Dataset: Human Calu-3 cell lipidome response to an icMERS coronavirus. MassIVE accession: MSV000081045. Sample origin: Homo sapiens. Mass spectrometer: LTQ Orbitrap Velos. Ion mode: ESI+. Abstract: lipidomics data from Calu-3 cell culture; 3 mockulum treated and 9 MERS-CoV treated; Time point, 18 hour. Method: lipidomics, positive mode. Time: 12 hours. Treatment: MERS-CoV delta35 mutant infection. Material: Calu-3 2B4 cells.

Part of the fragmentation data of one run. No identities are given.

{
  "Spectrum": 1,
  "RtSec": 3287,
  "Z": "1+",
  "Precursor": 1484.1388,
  "peaks": {"718.6821": 999,"719.6887": 853,"732.7787": 101,"766.6991": 605,"767.7040": 651,"780.7018": 114,"781.7196": 118,"949.7635": 79,"950.7432": 93,"1426.1229": 100}
}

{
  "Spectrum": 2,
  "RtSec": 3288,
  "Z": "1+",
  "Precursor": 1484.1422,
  "peaks": {"717.8573": 69,"718.6158": 999,"732.6300": 112,"766.5972": 730,"767.5955": 41,"780.6208": 138,"901.6270": 56,"949.6143": 92,"1425.1238": 54}
}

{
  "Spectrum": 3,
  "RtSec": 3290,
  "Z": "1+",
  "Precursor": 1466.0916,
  "peaks": {"718.7154": 523,"719.7027": 896,"720.6642": 504,"732.6740": 999,"734.6695": 990,"746.7358": 584,"747.7368": 651,"748.7957": 627,"917.7509": 648,"918.7649": 804}
}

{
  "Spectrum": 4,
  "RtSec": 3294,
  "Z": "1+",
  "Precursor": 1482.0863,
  "peaks": {"716.7096": 806,"734.7233": 171,"735.6713": 393,"736.6848": 268,"746.6827": 389,"747.7390": 481,"748.6250": 279,"766.6583": 999,"780.7672": 185,"1423.1666": 137}
}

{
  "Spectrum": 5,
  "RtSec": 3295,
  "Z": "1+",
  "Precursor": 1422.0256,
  "peaks": {"124.9998": 44,"184.0735": 999,"279.2676": 48,"311.2580": 111,"364.2616": 81,"385.2735": 234}
}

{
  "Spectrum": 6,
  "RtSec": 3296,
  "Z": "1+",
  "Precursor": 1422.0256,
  "peaks": {"364.2388": 269,"385.2882": 143,"607.5641": 79,"674.5253": 165,"718.6522": 62,"748.6023": 999,"896.8206": 99,"970.9636": 96}
}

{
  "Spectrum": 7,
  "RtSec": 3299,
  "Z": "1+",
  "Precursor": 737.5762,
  "peaks": {"184.0735": 999,"185.0771": 351,"186.0779": 280}
}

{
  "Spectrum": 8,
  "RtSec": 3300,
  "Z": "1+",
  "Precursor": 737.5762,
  "peaks": {"183.9902": 999,"184.9819": 366,"185.9944": 243}
}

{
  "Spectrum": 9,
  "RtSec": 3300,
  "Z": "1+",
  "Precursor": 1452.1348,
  "peaks": {"717.8295": 71,"718.6450": 999,"719.5896": 58,"732.6669": 114,"734.5844": 667,"735.6126": 71,"748.6202": 150,"917.6351": 96,"1393.0919": 45}
}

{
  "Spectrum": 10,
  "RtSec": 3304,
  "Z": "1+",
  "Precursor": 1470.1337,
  "peaks": {"734.6749": 637,"735.6756": 999,"736.6503": 568,"748.6914": 87,"749.6710": 161,"750.6631": 89,"918.7222": 60,"919.7346": 45,"1411.2202": 58}
}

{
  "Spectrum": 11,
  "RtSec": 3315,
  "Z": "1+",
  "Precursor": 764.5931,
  "peaks": {"184.0733": 999,"185.0769": 436,"186.0778": 441,"187.0811": 97}
}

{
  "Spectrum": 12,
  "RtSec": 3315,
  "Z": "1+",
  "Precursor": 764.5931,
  "peaks": {"183.9952": 999,"184.9993": 511,"185.9865": 569,"187.0029": 126,"705.5580": 120}
}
